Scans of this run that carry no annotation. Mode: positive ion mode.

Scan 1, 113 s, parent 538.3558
59.0631/4
104.1084/2
166.0737/2
177.0640/2
184.0731/16
228.2687/2
339.2960/3
397.3045/3
478.1844/6
480.3398/83
497.3009/4
532.3367/4
538.3574/100

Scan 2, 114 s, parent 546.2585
179.9800/3
184.0743/1
268.2998/2
321.2079/1
457.2035/3
486.2639/3
487.2335/1
487.2715/7
500.2526/1
503.2167/11
518.2377/1
518.2551/2
529.3686/3
546.2598/100

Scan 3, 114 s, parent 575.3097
59.0626/6
149.0216/22
150.0249/6
150.0334/2
205.0857/13
206.0873/8
206.0997/2
279.1606/28
280.1614/24
280.2585/1
297.1877/2
297.2391/6
515.2504/1
575.3130/100

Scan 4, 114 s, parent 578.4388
192.9550/3
252.2687/5
264.2734/3
282.2780/72
300.2894/51
301.1448/5
321.2054/4
457.2033/100
475.2213/3
517.2451/3
518.2567/86
578.4401/40

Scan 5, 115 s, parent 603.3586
228.2679/4
301.1445/16
323.1824/3
325.2129/100
559.2139/4
603.3660/55

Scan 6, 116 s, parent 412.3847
59.0654/26
100.1110/4
175.1085/8
352.2017/8
394.3152/3
395.3186/7
412.3879/100

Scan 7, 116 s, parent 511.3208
86.0975/4
104.1078/21
105.1111/6
124.9998/7
166.0631/2
184.0734/100
185.0762/35
258.1116/3
328.2931/7
434.2748/3
493.3490/63
509.7288/5

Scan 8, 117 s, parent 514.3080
104.1061/7
184.0723/17
185.0802/10
186.0784/10
192.9551/5
367.2804/12
457.2012/27
475.2119/7
483.7796/13
492.7878/13
496.3569/19
510.3512/9
511.3684/7
514.3091/100

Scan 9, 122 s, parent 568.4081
104.1076/2
184.0729/11
492.3443/8
510.3550/100
568.4088/15

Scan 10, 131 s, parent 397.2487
119.0860/33
171.1198/9
175.0156/22
204.1837/13
231.0780/32
260.2451/10
263.1285/12
269.2304/9
270.2313/33
287.1399/26
288.2403/53
296.1973/24
362.2806/14
380.2865/100

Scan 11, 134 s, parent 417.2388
59.0647/2
129.0897/1
279.2134/2
296.2043/4
297.1932/5
297.2103/5
298.2840/3
322.2925/1
335.1320/3
357.2175/2
399.2957/2
399.3217/3
400.3208/2
417.2444/100

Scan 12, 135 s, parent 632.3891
101.1085/8
102.1288/16
261.0435/5
313.1389/2
359.1696/5
469.3253/5
469.3549/8
573.3450/5
573.4147/11
574.3992/14
574.4253/3
591.3420/11
591.3823/5
632.3972/100

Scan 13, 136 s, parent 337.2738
59.0623/100
81.0750/3
135.0809/2
201.0458/5
254.0595/2
279.0804/3
279.0953/11
295.1970/10
296.1985/13
319.2554/4
320.2647/3
337.2704/92

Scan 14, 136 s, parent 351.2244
105.0317/4
127.0706/34
151.0955/7
163.1158/10
239.1993/21
309.1856/4
309.1980/3
310.1660/12
310.1819/4
333.2730/7
333.3013/2
333.3199/3
334.3139/6
351.2289/100

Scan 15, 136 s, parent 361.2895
105.0290/2
163.0735/3
269.3014/5
279.2118/2
287.2604/3
301.1434/11
301.2101/86
343.2716/3
361.2926/100

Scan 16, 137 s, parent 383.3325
59.0652/1
81.0720/1
107.0518/2
131.0844/1
135.0785/3
163.1088/3
204.1450/1
205.1555/2
261.1842/2
301.1430/39
301.2135/15
322.3162/2
323.3162/4
383.3310/100

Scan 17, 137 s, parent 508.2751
104.1076/4
124.9356/2
166.0649/1
167.9763/6
184.0711/6
191.1047/1
230.2523/1
367.2818/33
447.2226/31
448.2196/2
490.3582/2
491.2874/3
508.2773/100

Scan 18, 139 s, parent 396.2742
185.1339/2
203.1797/3
269.2243/8
287.2348/10
295.1953/100
308.2890/2
313.2109/4
336.2233/6
353.3626/3
355.2158/13
379.2823/17
379.3185/3

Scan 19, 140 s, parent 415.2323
59.0625/2
119.0848/19
135.0835/3
281.1348/2
295.1945/100
296.2003/3
313.2012/4
355.2231/24
355.2657/4
357.3566/6
397.3245/3
398.3434/4

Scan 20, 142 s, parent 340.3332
59.0629/23
60.0849/2
102.0924/6
102.1291/4
159.9983/2
264.2703/4
282.2789/100
298.3162/3
312.3356/3
313.3247/9
322.2498/8
323.2139/3
323.2641/4
323.3022/4

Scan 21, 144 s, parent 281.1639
81.0738/2
94.0357/2
121.0284/4
122.0331/4
123.0353/4
149.0225/60
150.0265/82
151.0285/100
205.0871/4
206.0884/6
207.0934/16
239.1181/2
281.1671/31

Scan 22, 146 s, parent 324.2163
88.1133/4
97.0631/7
149.0218/46
187.1517/4
205.0891/14
223.1087/10
279.1607/42
289.1878/7
289.2599/5
295.1631/10
307.1406/5
307.1720/5
307.2333/4
324.2145/100

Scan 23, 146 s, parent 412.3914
59.0630/19
163.1102/2
179.1089/2
324.3413/3
327.2232/2
371.1601/3
371.2172/3
376.3008/5
376.3224/21
377.3036/2
377.3407/5
394.3681/5
395.3317/2
412.3928/100

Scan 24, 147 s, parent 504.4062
341.3084/16
381.3090/2
403.2084/4
443.2549/25
461.2643/100
469.3544/3
504.4058/34

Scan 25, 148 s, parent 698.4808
184.0783/9
506.3688/6
515.3557/4
515.3735/7
524.3732/100
546.3487/7
639.3717/14
639.4326/5

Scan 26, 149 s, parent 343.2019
69.0701/3
163.0713/9
203.1521/3
211.0978/2
234.2328/3
284.2702/2
301.1385/21
302.1449/74
308.2916/6
325.2008/3
325.2696/4
326.1723/6
326.3136/26
343.2015/100

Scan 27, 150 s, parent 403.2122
321.2103/86
343.2010/17
343.2951/4
362.2342/7
362.2703/2
403.2122/100

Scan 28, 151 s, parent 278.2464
97.0675/3
98.9760/11
115.0768/4
121.0309/5
123.0798/4
149.0230/69
151.0842/4
158.0129/24
169.1229/3
205.0889/9
243.1240/10
250.2493/3
261.2408/7
278.2484/100

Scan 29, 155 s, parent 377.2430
149.0347/3
160.9904/3
217.0497/4
230.2365/5
256.9659/47
261.0406/6
279.0674/4
295.1989/3
302.1936/3
303.1808/3
320.1733/5
336.1853/22
359.2974/4
377.2445/100

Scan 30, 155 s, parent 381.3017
102.1286/26
103.1315/10
172.9393/4
251.0429/3
252.0547/5
271.2396/3
289.2532/3
320.1758/2
321.2082/100
322.2187/2
363.2390/3
363.3090/3
363.3324/3
364.3339/3

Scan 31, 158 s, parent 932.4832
581.2429/12
637.3079/100
654.3345/35
932.4879/11

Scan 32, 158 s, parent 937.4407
300.3244/2
301.1414/36
659.2877/100
937.4396/98

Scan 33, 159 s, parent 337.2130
59.0624/100
279.0841/3
310.3067/3
319.3084/2
337.2126/71

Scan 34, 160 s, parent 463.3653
59.0626/2
88.1128/10
301.1437/6
342.0010/2
342.0158/2
376.2537/2
403.2050/18
430.0830/1
445.3901/3
446.1113/2
446.2791/1
463.3663/100

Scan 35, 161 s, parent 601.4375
59.0639/1
59.0669/1
71.0609/7
100.1160/1
133.0810/2
177.1046/1
177.1126/3
412.3113/2
481.2057/2
541.2761/5
543.3492/2
583.2052/1
592.9265/13
601.4398/100

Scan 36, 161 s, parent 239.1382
59.0550/4
84.0779/4
98.9805/7
105.0311/11
123.0831/8
127.0499/13
127.0851/6
152.0723/9
154.0840/5
163.0763/30
197.0866/7
197.1034/3
197.1440/4
239.1418/100

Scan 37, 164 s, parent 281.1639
121.0280/6
122.0305/5
123.0325/5
149.0235/54
150.0265/77
151.0271/100
205.0931/3
206.0885/7
207.0908/15
281.1673/23

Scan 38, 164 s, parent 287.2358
107.0492/15
121.0695/9
131.0840/6
135.0823/22
147.0829/6
149.0957/21
165.1726/7
189.1259/10
203.1417/15
226.9795/10
245.1537/8
270.2174/8
270.2791/59
287.2368/100

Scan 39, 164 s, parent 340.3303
59.0627/61
88.1133/8
102.1304/11
162.1086/8
282.2835/10
298.3052/13
305.1873/10
305.2820/16
322.1926/11
322.3477/100
323.2165/11
323.2418/13
323.2634/8
323.2886/33

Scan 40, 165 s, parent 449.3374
59.0625/33
92.0576/2
171.1261/3
347.2369/5
348.2327/12
449.3398/100

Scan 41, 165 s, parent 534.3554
256.2649/4
256.2938/7
256.3057/10
268.2182/7
279.1653/3
310.2683/5
362.3393/4
393.3168/4
393.3402/50
422.3969/1
473.2993/6
517.2228/7
534.3616/100

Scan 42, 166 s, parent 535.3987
133.0853/8
243.1460/8
256.2982/8
257.0938/7
257.3239/13
311.2607/5
394.3271/17
394.3452/30
406.2403/8
414.7541/8
440.1422/9
517.3528/8
526.8808/28
535.3934/100

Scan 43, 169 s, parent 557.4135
133.0855/5
177.1111/5
279.0872/4
371.2295/3
372.2380/2
453.1998/3
453.2229/3
497.2527/3
497.3075/3
514.3090/3
540.2747/4
540.4019/3
548.9045/16
557.4144/100

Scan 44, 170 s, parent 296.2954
121.0280/3
149.0227/100
205.0851/18
279.1573/21
296.2924/21

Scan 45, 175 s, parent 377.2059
98.9752/10
116.0519/12
172.1174/43
217.0485/27
256.9673/100
261.0409/29
261.0610/8
317.2283/9
336.2358/9
342.2801/16
342.3041/25
359.3180/14
360.3023/14
377.2038/33

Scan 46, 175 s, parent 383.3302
59.0633/1
81.0713/2
88.1125/1
135.1189/1
229.1588/1
301.1426/40
323.2332/1
365.3493/3
366.1985/1
383.3315/100

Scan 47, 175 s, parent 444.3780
59.0639/59
88.1147/7
103.0391/8
111.0422/6
185.1105/39
231.0729/6
256.2923/27
311.2919/100
311.3153/8
386.3141/7
395.3519/15
427.3065/16
427.3430/4
427.3765/16

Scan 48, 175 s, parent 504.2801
161.9587/2
256.2956/9
313.2850/2
364.8543/11
364.8688/6
365.3526/4
365.3738/2
443.2214/38
461.2164/2
469.3441/7
469.3623/5
487.3149/3
502.7572/2
504.2822/100

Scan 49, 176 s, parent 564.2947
161.9623/5
256.2985/5
309.2789/3
443.2230/51
461.2229/5
461.2403/3
503.2476/3
504.2783/100
564.2991/46

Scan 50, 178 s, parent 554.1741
207.0298/14
223.0635/22
256.2983/3
266.9977/19
281.0489/23
297.0822/6
341.0130/3
355.0695/69
371.1021/100
519.1401/9
537.1422/8
537.1677/5
537.4240/5
554.1764/33

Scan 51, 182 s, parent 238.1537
84.0808/16
109.0412/7
137.0321/7
137.9086/6
145.0888/6
154.1027/14
196.1022/41
196.1477/19
203.0962/9
220.1355/7
221.1344/30
221.1471/7
221.1628/12
238.1538/100

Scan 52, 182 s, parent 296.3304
121.0295/3
149.0234/100
205.0851/21
279.1591/25
296.3318/32

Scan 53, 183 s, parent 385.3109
59.0621/26
88.1137/15
191.1726/15
280.9808/12
296.9927/10
298.3143/21
303.1479/7
324.3226/100
340.3489/8
367.3482/8
368.3560/40
368.3853/25
368.4023/23
385.3152/45

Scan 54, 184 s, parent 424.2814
135.0842/4
140.1394/4
164.1133/4
220.0831/3
237.1494/38
239.1459/11
266.1472/30
406.3610/6
406.3915/4
407.3335/27
407.3609/6
422.2608/6
422.2687/3
424.2868/100

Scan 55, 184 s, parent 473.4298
59.0623/26
88.1128/85
361.1876/5
413.2512/6
417.2419/4
456.3577/12
473.4246/100

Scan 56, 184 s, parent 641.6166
256.2998/100
641.6141/45

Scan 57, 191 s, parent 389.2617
129.0510/4
137.0182/5
149.0216/12
167.0303/5
297.3355/3
315.2215/6
315.2369/10
329.2078/3
329.2431/100
331.1750/3
372.2169/3
372.3173/11
372.3320/3
389.2603/32

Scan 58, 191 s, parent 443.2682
309.2105/99
323.2278/52
341.2390/3
383.2508/25
443.2685/100

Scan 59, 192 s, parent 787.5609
309.2097/20
383.2468/9
401.2611/5
443.2681/84
635.4898/9
653.5099/9
667.5265/2
727.5358/34
787.5595/100

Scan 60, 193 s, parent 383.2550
81.0713/1
95.0882/1
247.2363/2
282.1599/1
301.1415/13
309.3024/1
323.2255/49
324.2240/2
341.2402/1
366.3585/1
383.2531/100

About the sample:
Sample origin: Mus musculus
Time: 24 weeks of age
Treatment: high-fat diet plus streptozotocin
Strain: C57BL/6
Material: dorsal root ganglia
Dataset: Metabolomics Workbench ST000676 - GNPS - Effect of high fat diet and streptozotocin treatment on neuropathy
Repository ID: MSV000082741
